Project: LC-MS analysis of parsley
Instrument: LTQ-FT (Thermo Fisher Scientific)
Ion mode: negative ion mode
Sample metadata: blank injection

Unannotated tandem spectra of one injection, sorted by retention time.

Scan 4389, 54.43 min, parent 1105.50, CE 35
971.25		60
1066.14		100
1086.14		30

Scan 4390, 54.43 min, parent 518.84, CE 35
217.10		11
342.45		4
351.16		3
375.08		10
418.16		6
423.29		23
427.39		18
431.46		18
446.91		8
456.31		75
463.21		38
473.06		83
474.77		34
480.64		9
482.11		100
483.06		92
486.45		13
499.11		19
500.22		54
500.97		39
509.86		94

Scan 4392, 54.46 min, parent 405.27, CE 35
275.31		6
301.20		8
307.36		2
308.87		3
323.05		2
333.28		4
341.24		34
358.24		2
359.35		100
361.35		8
361.96		5
369.37		12
370.19		4
387.44		9
388.15		5
389.85		4
390.49		2

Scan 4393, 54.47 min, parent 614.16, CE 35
299.40		49
412.07		18
512.21		38
517.26		16
525.65		27
529.13		17
530.22		29
535.54		17
542.57		53
545.75		6
551.05		48
552.84		30
568.42		100
570.37		41
585.96		62
590.75		34
595.60		29
596.42		54

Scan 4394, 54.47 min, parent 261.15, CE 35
216.99		2
243.16		100
245.18		3

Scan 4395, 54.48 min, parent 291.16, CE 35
213.11		10
214.85		2
229.26		15
255.21		8
257.16		2
273.13		100

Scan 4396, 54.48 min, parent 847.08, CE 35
530.11		22
571.62		23
743.39		35
749.28		46
754.96		75
778.42		72
782.78		20
800.67		23
806.56		37
826.98		68
832.06		100

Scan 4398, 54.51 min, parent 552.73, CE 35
203.98		10
221.69		65
406.91		8
411.14		7
452.06		16
456.23		71
457.10		46
479.90		19
485.06		12
488.64		42
491.16		18
493.11		14
498.50		8
506.07		100
507.08		52
508.11		62
509.36		29
514.03		54
516.19		21
524.12		13
534.05		19
534.95		62
535.96		18
549.31		9

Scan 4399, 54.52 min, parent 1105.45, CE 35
997.98		27
1043.01		24
1075.66		10
1086.33		100

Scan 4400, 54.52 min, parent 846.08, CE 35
657.59		20
745.05		10
773.51		12
785.04		12
802.52		9
814.76		62
819.97		17
825.55		22
828.66		93
829.72		32
842.48		100

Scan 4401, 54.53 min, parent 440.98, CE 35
136.88		8
227.26		9
271.00		18
285.17		16
293.10		23
295.98		13
301.05		12
311.15		14
328.48		24
331.16		100
341.33		21
343.44		24
344.15		12
345.32		24
351.47		37
359.12		12
369.44		19
372.60		40
379.31		7
393.51		7
395.17		35
397.32		46
398.75		9
399.83		9
405.41		15
423.24		46
424.05		13
431.89		7

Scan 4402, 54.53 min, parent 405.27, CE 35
185.09		2
187.09		2
216.98		2
289.17		3
309.15		5
310.99		4
325.22		3
331.18		2
341.38		14
351.40		3
359.24		100
361.26		14
370.10		10
387.25		14
388.28		2

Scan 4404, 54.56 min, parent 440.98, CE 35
222.04		5
264.30		6
285.10		6
291.12		5
293.14		8
302.15		8
305.05		8
331.09		100
337.22		15
341.14		8
344.61		8
345.30		10
355.58		9
359.32		7
376.53		9
378.69		6
386.16		22
394.20		21
395.21		44
396.23		8
397.11		5
402.25		11
403.18		10
406.10		8
421.08		23
422.59		60
423.35		16
425.04		6

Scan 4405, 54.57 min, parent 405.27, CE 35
247.32		3
303.42		3
309.15		2
315.46		3
317.99		3
319.19		3
333.08		2
337.06		2
341.34		18
359.18		100
359.98		8
361.31		5
367.60		3
369.03		12
370.09		11
378.50		3
385.22		3
387.20		12
390.28		2
391.17		3

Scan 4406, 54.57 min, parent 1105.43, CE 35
973.81		38
1020.79		31
1078.56		13
1083.05		100
1086.22		100

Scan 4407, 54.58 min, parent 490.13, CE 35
382.25		3
395.01		3
435.32		2
443.66		12
454.25		100
467.25		2
472.02		14
481.25		8

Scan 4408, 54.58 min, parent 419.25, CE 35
162.93		7
255.50		2
290.03		3
305.35		12
323.44		10
330.92		2
332.08		4
333.22		2
347.11		4
351.17		3
354.87		10
355.49		20
362.27		3
365.05		3
367.34		3
373.14		100
375.24		22
383.09		8
384.28		5
401.38		7

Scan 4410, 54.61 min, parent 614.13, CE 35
513.13		5
531.76		21
565.66		11
567.88		43
569.33		33
570.69		10
572.94		37
578.05		28
585.80		5
587.08		3
594.18		13
595.93		100
596.71		35
597.34		22

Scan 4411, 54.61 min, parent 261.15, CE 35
214.84		5
243.14		100

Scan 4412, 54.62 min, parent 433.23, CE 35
260.93		13
288.76		10
289.41		11
321.03		19
331.75		13
336.09		9
337.05		36
339.29		2
355.34		20
361.84		19
365.07		3
367.14		3
369.28		17
370.49		9
386.25		14
387.22		100
389.39		11
394.91		6
397.13		8
398.07		43
409.34		9
412.62		20
414.51		17
415.32		39
416.14		6
418.16		5
423.45		34

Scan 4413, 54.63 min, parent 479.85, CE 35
139.80		12
219.97		16
232.16		8
273.34		12
277.19		14
337.01		16
340.10		7
384.32		40
391.80		15
395.04		13
399.29		8
404.31		32
406.33		25
407.08		9
417.30		12
420.47		9
421.75		56
433.24		54
434.20		35
435.12		44
436.86		15
442.13		8
443.34		40
444.14		19
456.46		17
461.10		38
461.99		100
462.90		23

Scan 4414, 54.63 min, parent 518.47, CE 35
245.10		19
261.24		5
344.95		4
423.08		53
427.74		58
447.25		5
456.45		13
464.14		30
474.03		4
474.65		4
477.96		5
481.91		100
482.54		43
490.94		5
492.79		9
498.55		16
500.02		82
500.98		43
503.06		25

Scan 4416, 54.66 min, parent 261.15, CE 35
243.15		100
245.13		4

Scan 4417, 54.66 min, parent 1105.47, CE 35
468.61		56
874.15		97
896.11		50
1043.73		25
1067.01		71
1079.77		97
1084.70		100
1085.87		37

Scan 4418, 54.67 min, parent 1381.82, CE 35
1204.52		100

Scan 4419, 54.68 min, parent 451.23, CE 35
305.18		8
319.36		3
325.43		10
328.56		8
351.19		7
355.04		15
361.04		9
365.79		24
369.36		2
378.93		11
389.95		3
393.47		3
396.95		6
399.60		3
405.08		100
406.80		7
407.46		6
414.41		5
415.44		27
432.63		13
433.27		17
435.08		3
450.90		3

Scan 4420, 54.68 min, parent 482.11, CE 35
245.21		18
267.89		14
336.07		5
338.14		6
381.32		9
385.29		6
394.95		6
400.96		23
401.67		7
403.34		7
407.15		9
409.26		5
415.16		14
422.51		24
425.10		16
433.71		4
435.37		100
436.36		48
437.13		11
438.24		38
443.98		12
446.28		25
447.75		16
449.38		27
463.96		33
464.99		6
472.20		8
473.17		18

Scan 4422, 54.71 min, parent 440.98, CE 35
213.03		8
258.80		8
267.03		4
305.22		10
306.67		5
310.86		11
313.09		11
319.41		5
325.17		7
331.08		100
336.87		8
344.37		29
356.94		14
373.09		18
379.15		4
394.63		20
395.38		7
397.09		54
401.96		8
403.12		12
404.26		33
405.07		18
421.30		29
422.17		12
423.13		62
440.88		8

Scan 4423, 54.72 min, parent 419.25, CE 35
183.00		2
201.11		3
261.75		2
265.38		2
273.18		6
289.08		3
305.00		2
315.11		7
323.05		3
333.09		12
335.25		4
337.33		3
355.30		52
356.48		4
359.42		4
373.18		100
374.97		5
375.89		6
377.27		8
382.06		5
382.90		12
383.79		7
400.93		6
401.55		13
410.18		13

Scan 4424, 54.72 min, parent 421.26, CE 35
157.10		2
204.99		5
245.32		7
258.97		3
292.91		14
307.87		3
325.41		15
341.19		4
347.24		5
353.11		14
357.24		90
358.92		7
375.21		100
375.86		5
377.26		5
378.34		4
383.89		14
385.03		16
386.01		22
393.04		5
398.28		11
403.09		39

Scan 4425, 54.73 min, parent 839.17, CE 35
445.99		13
709.63		19
731.40		28
792.67		100
793.31		69
794.17		12
802.82		46
814.70		78
818.25		8
820.39		83
821.53		17
831.16		66

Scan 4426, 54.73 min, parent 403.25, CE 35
171.14		5
209.09		7
212.98		6
219.25		13
236.19		8
261.14		6
286.93		13
289.22		8
303.24		6
306.86		22
311.11		15
325.57		15
332.10		12
334.95		16
339.36		92
356.64		5
357.27		100
359.91		8
365.28		14
367.30		38
383.37		12
385.20		66
385.99		12
387.42		9
389.74		7
394.11		12
397.50		6
402.96		8

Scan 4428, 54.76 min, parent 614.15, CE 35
251.07		17
481.24		16
491.10		100
515.10		15
531.78		18
545.35		58
545.96		83
556.21		12
567.98		34
596.09		29
604.79		23

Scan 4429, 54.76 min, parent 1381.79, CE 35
1354.08		100

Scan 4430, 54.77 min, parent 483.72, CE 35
293.34		21
298.82		12
320.02		14
322.07		21
325.23		13
336.96		7
350.33		15
386.73		34
392.54		53
393.97		19
402.47		9
403.50		52
409.11		16
415.75		8
423.18		18
437.37		89
438.02		90
442.83		13
448.27		100
451.87		31
455.74		18
459.97		11
461.75		38
462.80		17
465.27		68
465.89		8
466.50		10
474.41		8

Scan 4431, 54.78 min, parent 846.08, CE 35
604.16		36
614.72		8
754.13		19
764.45		34
785.52		11
793.86		100
799.14		82
802.05		74
812.51		18
815.47		58
826.88		16

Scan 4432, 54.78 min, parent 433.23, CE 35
158.15		4
162.60		22
275.21		5
286.69		10
300.94		7
311.43		10
319.33		9
343.04		26
348.85		5
351.36		49
357.40		8
362.30		7
369.18		100
375.46		5
387.19		98
389.07		17
390.08		55
397.38		4
398.03		24
402.98		45
406.10		6
410.10		37
413.46		4
414.67		53
415.58		78
418.88		11
423.15		12
424.06		7

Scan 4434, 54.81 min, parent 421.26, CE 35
177.39		12
183.18		3
191.98		4
219.80		3
225.20		5
277.01		2
288.98		4
305.48		3
325.08		12
339.41		6
343.46		9
350.08		2
352.92		10
355.25		3
357.31		42
358.18		14
365.13		4
366.08		7
371.27		4
375.28		100
377.70		20
378.44		3
384.25		6
385.13		15
386.17		28
402.94		21

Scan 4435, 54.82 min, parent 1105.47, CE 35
768.68		32
906.79		38
974.55		14
1021.32		28
1086.13		33
1105.58		100

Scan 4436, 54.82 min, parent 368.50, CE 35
118.92		6
127.77		6
209.20		12
213.32		14
239.37		29
268.24		6
275.20		10
296.21		12
301.13		6
306.27		20
307.60		4
309.32		25
322.21		64
323.15		12
324.07		20
325.29		99
326.15		6
330.34		48
332.34		14
334.44		16
340.56		15
348.06		13
350.39		100
351.06		75
363.38		23
368.45		8

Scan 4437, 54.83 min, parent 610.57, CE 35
339.65		24
392.29		38
451.00		25
464.97		10
469.07		17
492.68		14
524.95		19
542.45		15
546.89		54
547.71		100
554.95		13
560.79		6
566.31		28
574.49		36
590.85		13
592.06		21
592.79		88
601.98		66
610.53		80

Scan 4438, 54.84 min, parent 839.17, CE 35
281.04		24
475.30		34
505.57		100
712.96		28
731.02		68
753.32		43
760.65		89
792.49		59
807.74		60
820.28		63

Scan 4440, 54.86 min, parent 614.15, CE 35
183.10		17
428.14		7
469.58		23
473.56		9
499.94		8
501.07		11
517.87		100
530.46		19
552.26		19
554.07		7
560.31		41
563.32		16
566.05		13
567.80		89
570.82		91
590.62		11
592.55		18
595.09		69
596.65		67
600.04		69
604.40		14
605.30		43
612.60		19

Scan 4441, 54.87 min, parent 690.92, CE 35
329.35		18
465.28		21
539.92		10
586.96		27
590.04		15
605.38		31
606.97		33
610.02		8
616.47		32
622.81		20
630.32		34
644.98		48
659.20		17
660.63		24
662.70		22
667.53		48
673.05		100
681.42		29
691.23		17

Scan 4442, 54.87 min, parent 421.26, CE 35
131.21		4
162.55		6
213.22		4
235.11		25
247.40		46
251.10		4
265.27		4
325.41		18
333.41		10
350.33		4
353.14		18
353.97		3
357.31		81
358.08		13
360.94		4
368.10		14
374.81		100
375.49		64
377.64		22
379.19		5
384.94		68
386.19		25
387.29		8
399.14		2
403.24		48
404.04		7
405.18		14
412.50		23

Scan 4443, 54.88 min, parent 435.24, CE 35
199.46		3
202.30		6
254.37		18
257.28		15
285.23		19
287.36		9
289.36		18
291.36		20
300.11		9
306.89		10
318.65		8
321.30		8
336.86		9
353.37		12
354.92		8
362.28		8
367.09		13
367.79		12
371.25		21
389.38		100
390.88		6
399.15		7
400.21		40
405.93		12
415.17		11
416.83		55
417.49		12
419.42		68

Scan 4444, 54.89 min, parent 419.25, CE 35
239.27		3
273.36		3
281.18		5
287.28		7
301.11		5
327.53		5
335.12		2
350.95		5
355.22		41
356.04		3
357.45		6
359.06		5
365.02		3
373.18		100
374.85		6
376.01		5
382.45		6
383.29		9
384.27		4
390.73		2
392.91		3
397.64		7
401.25		35
403.22		4

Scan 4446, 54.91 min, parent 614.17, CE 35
321.67		13
358.27		14
387.39		19
426.23		19
439.06		13
504.93		18
517.36		12
522.17		16
539.43		52
545.87		10
548.55		100
561.39		17
567.81		11
568.59		7
569.46		37
588.77		36
592.26		17
593.49		12
595.62		59
596.91		60
598.68		26
605.16		11

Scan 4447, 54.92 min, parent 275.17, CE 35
231.03		5
257.17		100
259.31		2

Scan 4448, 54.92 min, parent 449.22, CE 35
277.21		3
283.21		2
311.05		7
330.23		8
331.52		4
335.50		15
352.15		16
353.14		4
359.27		4
363.36		10
367.51		6
381.20		5
390.85		4
392.77		4
400.99		4
403.00		74
403.84		14
405.16		36
405.88		3
407.67		5
410.81		9
413.05		12
414.11		18
430.87		100
431.92		50
439.55		10

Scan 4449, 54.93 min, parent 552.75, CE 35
219.86		10
221.82		37
350.80		20
402.29		18
456.51		100
462.02		20
464.56		11
468.48		29
479.37		30
488.87		38
491.10		12
505.90		42
506.66		51
507.33		52
508.92		33
514.36		63
516.45		83
517.11		22
524.12		14
533.25		48
534.87		77
535.83		12
552.65		9
